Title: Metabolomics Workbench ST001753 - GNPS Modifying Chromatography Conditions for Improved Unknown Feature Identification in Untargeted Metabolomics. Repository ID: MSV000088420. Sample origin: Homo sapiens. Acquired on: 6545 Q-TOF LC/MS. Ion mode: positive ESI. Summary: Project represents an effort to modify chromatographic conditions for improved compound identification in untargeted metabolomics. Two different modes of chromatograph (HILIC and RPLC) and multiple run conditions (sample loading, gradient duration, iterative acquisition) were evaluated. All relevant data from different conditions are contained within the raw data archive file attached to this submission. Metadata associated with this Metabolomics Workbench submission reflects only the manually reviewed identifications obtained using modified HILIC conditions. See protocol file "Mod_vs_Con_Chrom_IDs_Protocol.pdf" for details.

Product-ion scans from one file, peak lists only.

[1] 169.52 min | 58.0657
tall [above 50% of base peak]: m/z 42.034; 58.066
medium [15-50%]: m/z 43.042

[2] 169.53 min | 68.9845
tall [above 50% of base peak]: m/z 40.495; 41.003; 41.040
medium [15-50%]: m/z 42.033; 56.966
short [below 15%]: m/z 56.987

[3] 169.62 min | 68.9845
tall [above 50% of base peak]: m/z 42.035; 65.966
medium [15-50%]: m/z 41.038; 55.934
short [below 15%]: m/z 42.056

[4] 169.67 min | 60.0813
tall [above 50% of base peak]: m/z 43.018; 44.050; 45.058
medium [15-50%]: m/z 42.034; 60.081
short [below 15%]: m/z 43.044; 43.155; 44.213; 44.338

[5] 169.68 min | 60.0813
tall [above 50% of base peak]: m/z 44.050
medium [15-50%]: m/z 43.018; 45.059
short [below 15%]: m/z 42.035; 45.106; 60.081

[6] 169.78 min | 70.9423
tall [above 50% of base peak]: m/z 53.940; 70.943
medium [15-50%]: m/z 54.036
short [below 15%]: m/z 41.040; 55.934

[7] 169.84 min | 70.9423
tall [above 50% of base peak]: m/z 43.044; 70.941
medium [15-50%]: m/z 53.940
short [below 15%]: m/z 43.077

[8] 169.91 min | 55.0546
tall [above 50% of base peak]: m/z 40.032
short [below 15%]: m/z 48.718

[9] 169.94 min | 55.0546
tall [above 50% of base peak]: m/z 41.214

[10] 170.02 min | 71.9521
tall [above 50% of base peak]: m/z 44.050; 57.058
medium [15-50%]: m/z 42.035; 55.056; 56.049
short [below 15%]: m/z 44.075; 55.239; 55.935; 55.957; 56.965; 57.598; 71.952

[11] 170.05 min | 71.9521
tall [above 50% of base peak]: m/z 44.050; 55.054; 57.058
medium [15-50%]: m/z 55.935; 71.952
short [below 15%]: m/z 40.092; 41.599; 42.033; 45.035; 55.084; 56.030; 56.051; 57.086; 57.431

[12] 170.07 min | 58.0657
tall [above 50% of base peak]: m/z 42.034
medium [15-50%]: m/z 43.043
short [below 15%]: m/z 43.953

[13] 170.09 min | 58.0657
tall [above 50% of base peak]: m/z 42.035; 43.042; 58.066
short [below 15%]: m/z 43.066

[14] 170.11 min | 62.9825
tall [above 50% of base peak]: m/z 45.017
medium [15-50%]: m/z 46.017

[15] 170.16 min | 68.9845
tall [above 50% of base peak]: m/z 42.035
medium [15-50%]: m/z 41.039

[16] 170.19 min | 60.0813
tall [above 50% of base peak]: m/z 43.018; 44.050
medium [15-50%]: m/z 42.034
short [below 15%]: m/z 43.261; 44.280; 45.058; 45.889; 60.081

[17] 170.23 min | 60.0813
tall [above 50% of base peak]: m/z 44.050
medium [15-50%]: m/z 43.019; 45.058; 60.081
short [below 15%]: m/z 42.033

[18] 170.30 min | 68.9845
tall [above 50% of base peak]: m/z 40.987; 41.039; 42.033
medium [15-50%]: m/z 55.934

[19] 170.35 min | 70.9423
tall [above 50% of base peak]: m/z 53.939; 69.052; 70.942
medium [15-50%]: m/z 40.971
short [below 15%]: m/z 69.079

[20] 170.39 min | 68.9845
tall [above 50% of base peak]: m/z 41.039
medium [15-50%]: m/z 40.494; 42.033; 55.933; 60.305

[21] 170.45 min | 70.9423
tall [above 50% of base peak]: m/z 53.939; 70.941
medium [15-50%]: m/z 68.049
short [below 15%]: m/z 54.292

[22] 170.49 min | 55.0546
tall [above 50% of base peak]: m/z 53.039
medium [15-50%]: m/z 53.259

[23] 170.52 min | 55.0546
tall [above 50% of base peak]: m/z 53.939
medium [15-50%]: m/z 54.937

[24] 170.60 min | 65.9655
tall [above 50% of base peak]: m/z 65.965
medium [15-50%]: m/z 56.965

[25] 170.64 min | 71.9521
tall [above 50% of base peak]: m/z 44.050; 57.058
medium [15-50%]: m/z 42.034; 56.050; 71.952
short [below 15%]: m/z 42.059; 43.042; 53.074; 55.054; 55.934; 57.092; 70.066

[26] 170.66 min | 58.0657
tall [above 50% of base peak]: m/z 42.034; 56.050
medium [15-50%]: m/z 43.042; 58.065
short [below 15%]: m/z 42.087

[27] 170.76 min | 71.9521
tall [above 50% of base peak]: m/z 42.034; 44.050; 55.054; 55.935; 56.049; 57.058; 71.953
medium [15-50%]: m/z 55.957
short [below 15%]: m/z 40.050; 40.233; 44.013; 44.547; 47.568; 56.071; 57.092; 70.065

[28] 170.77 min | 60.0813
tall [above 50% of base peak]: m/z 44.050
medium [15-50%]: m/z 42.034; 43.018; 45.061; 60.081
short [below 15%]: m/z 44.348; 44.379; 58.064

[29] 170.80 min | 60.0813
tall [above 50% of base peak]: m/z 43.018; 44.050
medium [15-50%]: m/z 42.034; 45.057; 60.081
short [below 15%]: m/z 43.309; 44.076; 44.107; 44.126; 44.186; 44.221; 44.338; 45.990

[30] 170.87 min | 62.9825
tall [above 50% of base peak]: m/z 40.495
medium [15-50%]: m/z 45.015; 46.016
short [below 15%]: m/z 40.518
